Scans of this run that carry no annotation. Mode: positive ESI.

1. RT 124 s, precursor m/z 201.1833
{201.1814, 100}
{159.9682, 44}
{121.9700, 42}
{176.9728, 41}
{115.9747, 37}
{107.0541, 36}
{184.9661, 23}
{139.9789, 16}
{170.0985, 12}

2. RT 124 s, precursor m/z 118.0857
{118.0841, 100}
{98.9566, 24}
{90.9461, 21}

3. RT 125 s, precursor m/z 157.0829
{157.0825, 100}
{117.0477, 24}
{106.9903, 24}
{133.0482, 15}
{111.9657, 6}

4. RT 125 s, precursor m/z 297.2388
{297.2392, 100}
{199.1105, 52}
{259.7888, 52}
{178.9725, 47}
{256.9034, 46}
{97.0985, 45}
{131.0697, 45}
{184.9823, 42}
{139.0818, 35}
{272.9250, 35}
{103.0725, 34}
{262.8579, 33}
{246.9235, 27}
{239.2307, 19}

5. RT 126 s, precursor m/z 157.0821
{157.0821, 100}
{113.0327, 32}
{124.9965, 30}
{121.9876, 26}
{152.9955, 25}
{140.0095, 19}

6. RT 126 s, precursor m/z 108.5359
{97.5158, 100}
{98.5139, 59}
{87.0013, 38}
{89.5109, 27}
{90.9613, 20}
{98.7827, 20}
{105.5721, 12}

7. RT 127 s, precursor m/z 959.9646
{959.9684, 100}
{181.1012, 37}
{630.9423, 29}
{790.0184, 28}
{380.0446, 27}
{800.1591, 26}
{701.9626, 25}
{439.5137, 25}
{770.9465, 23}
{823.1251, 21}
{644.2902, 20}
{824.4489, 20}
{902.3257, 19}
{710.3731, 18}
{848.9744, 18}
{854.9454, 18}
{908.5411, 18}
{957.9917, 18}
{674.1847, 16}
{858.1396, 14}
{912.3802, 14}
{521.9102, 12}

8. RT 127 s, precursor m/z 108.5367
{96.0046, 100}
{98.0156, 72}
{77.9937, 55}
{97.8700, 42}

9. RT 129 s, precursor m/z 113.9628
{114.0910, 100}
{113.0708, 34}
{114.0538, 33}

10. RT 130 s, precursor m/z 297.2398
{198.8806, 100}
{275.2685, 81}
{219.0960, 80}
{255.2238, 76}
{188.8882, 74}
{238.8988, 68}
{93.0704, 67}
{267.9460, 67}

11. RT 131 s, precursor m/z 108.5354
{98.5117, 100}
{97.5123, 38}
{86.0042, 36}
{99.5233, 34}
{89.9610, 34}
{103.0947, 13}

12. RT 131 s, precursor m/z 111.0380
{87.0044, 100}
{99.0106, 91}
{97.0280, 33}
{96.0086, 32}
{88.0207, 29}
{100.0294, 28}
{91.0238, 26}
{79.0153, 14}
{102.9232, 3}

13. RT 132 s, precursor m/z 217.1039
{217.1038, 100}
{143.0128, 52}
{174.9658, 52}
{200.1159, 50}
{193.0640, 46}
{97.9899, 45}
{201.1832, 43}
{201.0958, 38}
{184.0532, 37}
{125.1098, 36}
{145.1079, 32}
{193.0198, 32}

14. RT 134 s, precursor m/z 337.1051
{337.1079, 100}
{133.0850, 18}
{292.1164, 12}
{303.1217, 12}
{321.3161, 12}
{213.0152, 9}
{229.0589, 8}
{318.0920, 5}
{320.1625, 3}

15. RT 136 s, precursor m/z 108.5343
{98.5131, 100}
{99.0081, 51}
{88.0032, 36}
{98.5635, 22}
{96.4063, 12}

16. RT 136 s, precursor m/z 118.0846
{118.0857, 100}
{90.9480, 31}
{82.0139, 28}
{99.0754, 22}

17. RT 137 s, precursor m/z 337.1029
{337.1021, 100}
{139.1498, 30}
{236.9484, 28}
{151.1005, 25}
{256.8810, 25}
{95.0815, 24}
{272.1635, 22}
{316.1728, 21}
{242.2133, 21}
{176.9886, 20}
{218.9811, 20}
{257.2444, 20}
{320.2866, 19}
{235.0549, 19}
{291.1247, 18}
{176.1169, 18}
{331.2156, 18}
{243.0773, 16}
{275.1826, 9}

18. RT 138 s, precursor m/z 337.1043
{337.1027, 100}
{331.2083, 68}
{303.3013, 60}
{170.9733, 54}
{196.1284, 50}
{151.0955, 43}
{296.8820, 43}
{335.1564, 43}
{319.2840, 41}
{282.2819, 33}
{257.2411, 32}
{315.1378, 32}
{284.0583, 29}
{271.0855, 26}
{275.1166, 23}
{114.0558, 21}
{275.8293, 21}
{205.0877, 16}
{311.1590, 16}
{283.7970, 15}
{254.9886, 12}
{254.0498, 10}

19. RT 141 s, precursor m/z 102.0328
{88.0216, 100}
{97.0280, 58}
{79.0177, 19}
{84.9583, 14}
{88.0927, 4}
{91.1262, 4}

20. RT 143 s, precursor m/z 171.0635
{125.9832, 100}
{131.9316, 97}
{81.0678, 95}
{153.0988, 81}
{144.0992, 76}
{171.0619, 60}

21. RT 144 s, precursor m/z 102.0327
{88.0228, 100}
{97.0261, 65}
{79.0178, 48}
{84.9565, 38}
{83.0035, 35}
{91.0295, 35}
{99.8982, 6}

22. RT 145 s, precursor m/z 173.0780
{173.0811, 100}
{131.9315, 51}
{151.0199, 42}

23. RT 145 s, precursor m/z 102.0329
{97.0280, 100}
{79.0164, 64}
{88.0206, 26}
{97.1122, 8}
{88.0404, 7}
{99.9558, 4}

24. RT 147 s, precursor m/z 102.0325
{88.0228, 100}
{97.0281, 49}
{79.0153, 45}

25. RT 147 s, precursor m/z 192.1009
{192.1016, 100}
{110.0096, 19}
{173.1536, 19}
{88.0442, 19}
{127.9860, 18}
{167.9508, 17}
{183.1752, 16}
{174.1307, 16}
{167.9791, 14}
{139.9790, 7}
{170.9735, 5}
{151.9424, 5}

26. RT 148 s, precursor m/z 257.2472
{99.0773, 100}
{215.1969, 100}
{183.1779, 96}
{198.0852, 93}
{85.1013, 72}
{239.1466, 68}
{217.8648, 55}
{213.0210, 37}
{151.9792, 17}

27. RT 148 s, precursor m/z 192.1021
{192.1009, 100}
{184.9877, 25}
{148.9795, 25}
{149.9371, 24}
{126.0746, 20}
{134.8891, 20}
{151.1103, 20}
{139.9813, 19}
{127.9769, 18}
{168.9751, 17}
{169.9585, 17}
{83.0814, 15}
{156.9577, 15}
{184.1774, 12}
{154.9715, 3}

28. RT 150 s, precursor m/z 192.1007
{192.1015, 100}
{86.0171, 55}
{101.0620, 47}
{137.0705, 46}
{189.0357, 43}
{164.9906, 39}
{174.1542, 39}
{132.0708, 35}
{114.9770, 28}
{107.9569, 27}

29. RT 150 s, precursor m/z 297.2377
{297.2380, 100}
{174.9843, 33}
{273.9145, 32}
{216.9150, 28}
{257.2476, 23}
{279.2374, 22}
{196.1703, 21}
{254.9157, 17}
{154.0892, 17}
{295.2265, 17}

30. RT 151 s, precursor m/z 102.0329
{88.0213, 100}
{97.0280, 37}
{79.0180, 31}
{100.0314, 22}
{89.0235, 19}
{95.0660, 14}
{79.0701, 4}

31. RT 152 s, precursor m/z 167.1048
{151.0991, 100}
{84.9601, 71}
{89.0563, 59}
{162.0064, 56}
{126.0300, 51}
{150.0540, 40}
{126.9624, 31}
{85.0115, 12}

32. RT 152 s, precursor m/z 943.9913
{943.9922, 100}
{602.8726, 45}
{707.9165, 42}
{457.3075, 38}
{765.2052, 37}
{852.7319, 37}
{708.3503, 33}
{878.1428, 32}
{821.4204, 30}
{655.4039, 28}
{929.1683, 26}
{468.7376, 24}
{678.8849, 24}
{712.2977, 24}
{844.8781, 22}
{717.1980, 21}
{703.1165, 20}
{781.8755, 20}
{810.0417, 18}

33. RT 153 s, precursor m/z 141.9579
{111.0399, 100}
{102.0317, 97}
{118.9654, 92}
{119.0326, 86}
{131.0265, 63}
{97.9919, 54}
{88.9531, 50}

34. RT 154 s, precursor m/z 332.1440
{149.0589, 100}
{323.1180, 42}
{142.9511, 34}
{105.0294, 32}
{191.1051, 26}
{285.1787, 24}
{315.1345, 24}
{265.9095, 20}
{109.1148, 18}
{272.9382, 15}
{323.1823, 8}

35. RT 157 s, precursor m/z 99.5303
{88.0218, 100}

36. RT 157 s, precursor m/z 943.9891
{943.9910, 100}
{478.9505, 36}
{784.7690, 34}
{865.7388, 34}
{621.3908, 32}
{586.0103, 31}
{863.0793, 31}
{837.6991, 30}
{597.0294, 29}
{547.2117, 29}
{658.7827, 29}
{816.6470, 26}
{846.9886, 23}
{627.1079, 22}
{648.8651, 20}
{745.8451, 18}
{488.7458, 16}
{923.0821, 11}
{180.8738, 4}
{321.3015, 4}

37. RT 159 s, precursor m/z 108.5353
{98.5100, 100}
{87.0045, 26}
{97.5143, 24}
{81.9347, 19}

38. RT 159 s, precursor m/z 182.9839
{159.9699, 100}
{97.9683, 91}
{121.0693, 45}
{160.0688, 35}
{109.1002, 34}
{160.9705, 31}
{143.0391, 30}
{141.9853, 30}
{140.9567, 29}
{96.9947, 26}
{141.9579, 23}
{147.0807, 23}
{125.9859, 15}

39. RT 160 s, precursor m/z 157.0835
{157.0806, 100}
{136.5242, 34}
{121.0956, 27}
{139.9578, 18}

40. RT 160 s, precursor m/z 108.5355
{99.0081, 100}
{87.0027, 97}
{98.0117, 96}
{91.9328, 42}

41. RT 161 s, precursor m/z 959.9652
{959.9602, 100}
{941.0243, 34}
{191.0806, 32}
{699.6637, 32}
{800.0364, 32}
{508.6705, 27}
{757.4117, 26}
{633.8177, 25}
{814.1674, 24}
{610.9448, 24}
{664.9620, 23}
{356.8917, 21}
{685.1941, 21}
{457.2997, 20}
{750.8822, 20}
{614.2908, 18}
{921.6827, 18}
{740.9786, 17}
{958.0299, 16}
{803.9944, 16}
{953.1381, 15}
{957.2117, 15}

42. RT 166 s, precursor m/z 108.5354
{98.5108, 100}
{79.1868, 55}
{97.5113, 54}

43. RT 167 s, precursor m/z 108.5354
{87.0046, 100}
{94.0377, 78}
{98.8994, 43}
{90.9291, 8}

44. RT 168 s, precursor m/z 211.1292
{211.1303, 100}
{134.9399, 50}
{186.9805, 41}
{165.1286, 39}
{175.0922, 34}
{195.1202, 33}
{151.0981, 30}

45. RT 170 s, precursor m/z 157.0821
{157.0841, 100}
{139.9248, 33}
{90.9764, 32}
{115.9640, 24}

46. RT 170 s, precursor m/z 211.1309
{211.1302, 100}
{195.1201, 62}
{149.0572, 51}
{167.0301, 51}
{151.9276, 40}
{100.0752, 37}
{193.1249, 37}
{151.9693, 20}
{118.9589, 4}

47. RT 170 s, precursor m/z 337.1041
{337.1021, 100}
{243.1146, 20}
{151.0981, 17}
{89.0563, 17}
{102.0638, 17}
{317.1316, 16}
{267.1428, 15}
{316.8945, 14}
{274.8630, 12}
{295.1583, 12}
{255.1063, 11}
{297.2283, 11}
{335.0220, 11}
{235.0519, 10}
{303.7379, 7}
{251.8651, 6}

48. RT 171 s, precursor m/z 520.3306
{503.3070, 100}
{133.0839, 82}
{89.0590, 81}
{373.9537, 42}
{211.1333, 40}
{139.0679, 38}
{212.1311, 34}
{316.0352, 33}
{337.2345, 32}
{220.0623, 31}
{283.1647, 30}
{215.0132, 28}
{499.2000, 28}
{175.0317, 26}
{413.0304, 25}
{453.1763, 19}
{503.0942, 19}
{505.1743, 15}
{307.1116, 13}
{484.3740, 13}
{425.0967, 13}
{279.1180, 12}

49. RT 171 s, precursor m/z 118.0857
{118.0863, 100}
{79.9085, 20}

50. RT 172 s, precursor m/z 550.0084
{526.9927, 100}
{115.9577, 83}
{547.3071, 57}
{243.9525, 56}
{332.8934, 49}
{531.4975, 48}
{487.1566, 43}
{548.1708, 43}
{289.1104, 41}
{470.1768, 40}
{547.3751, 39}
{425.4741, 37}
{537.9877, 37}
{372.8744, 36}
{475.7715, 33}
{339.9344, 31}
{503.3086, 31}
{510.1735, 31}
{246.0343, 30}
{371.0034, 29}
{480.9719, 29}
{531.2628, 29}

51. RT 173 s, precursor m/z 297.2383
{297.2379, 100}
{239.2358, 51}
{287.1194, 38}
{248.0027, 34}
{275.8826, 31}
{257.2411, 30}
{270.8569, 30}
{287.1902, 30}
{275.2523, 26}
{277.9204, 25}
{199.8632, 20}
{232.9265, 18}
{187.1655, 15}

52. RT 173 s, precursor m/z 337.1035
{337.1024, 100}
{315.1419, 14}
{281.0113, 14}
{297.9008, 14}
{194.9834, 13}
{309.1429, 13}
{319.2917, 13}
{85.0977, 13}
{254.1359, 12}
{149.0622, 12}
{201.8666, 12}
{181.0051, 11}
{89.0583, 11}
{296.1602, 11}
{225.0867, 10}
{321.1310, 10}
{315.9118, 10}
{177.9715, 9}
{330.1786, 8}

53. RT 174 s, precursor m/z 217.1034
{210.9574, 100}
{195.0445, 87}
{212.9544, 83}
{144.0516, 78}
{97.9921, 64}
{201.1610, 62}

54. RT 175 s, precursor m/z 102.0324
{88.0214, 100}
{97.0267, 66}
{89.0188, 40}
{88.0349, 35}
{85.0610, 34}
{79.0208, 33}
{90.8893, 4}

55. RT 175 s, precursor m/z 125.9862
{112.9884, 100}
{115.8806, 84}
{86.0282, 14}

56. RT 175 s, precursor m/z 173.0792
{173.0798, 100}
{155.1090, 24}
{129.0565, 24}
{150.0200, 20}
{148.9772, 19}
{157.1247, 17}
{153.1849, 3}

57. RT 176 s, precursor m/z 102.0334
{88.0226, 100}
{97.0259, 49}
{79.0179, 39}
{84.9570, 19}
{91.0296, 12}

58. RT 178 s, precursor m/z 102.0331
{79.0166, 100}
{88.0217, 100}
{84.9602, 59}

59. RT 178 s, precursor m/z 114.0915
{114.0894, 100}
{113.0983, 22}

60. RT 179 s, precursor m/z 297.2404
{297.2403, 100}
{239.1325, 54}
{250.8567, 36}
{97.9880, 34}
{179.0099, 32}
{253.0909, 32}
{257.2457, 32}
{237.2272, 26}
{255.9072, 25}
{294.1654, 25}
{253.1731, 24}
{91.0504, 24}
{256.1808, 24}
{177.1290, 21}
{278.8790, 21}
{256.9450, 20}
{258.2500, 19}
{274.9126, 15}
{279.7164, 11}
{257.8923, 10}
{253.9646, 5}

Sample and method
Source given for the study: Homo sapiens
MS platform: maXis
Study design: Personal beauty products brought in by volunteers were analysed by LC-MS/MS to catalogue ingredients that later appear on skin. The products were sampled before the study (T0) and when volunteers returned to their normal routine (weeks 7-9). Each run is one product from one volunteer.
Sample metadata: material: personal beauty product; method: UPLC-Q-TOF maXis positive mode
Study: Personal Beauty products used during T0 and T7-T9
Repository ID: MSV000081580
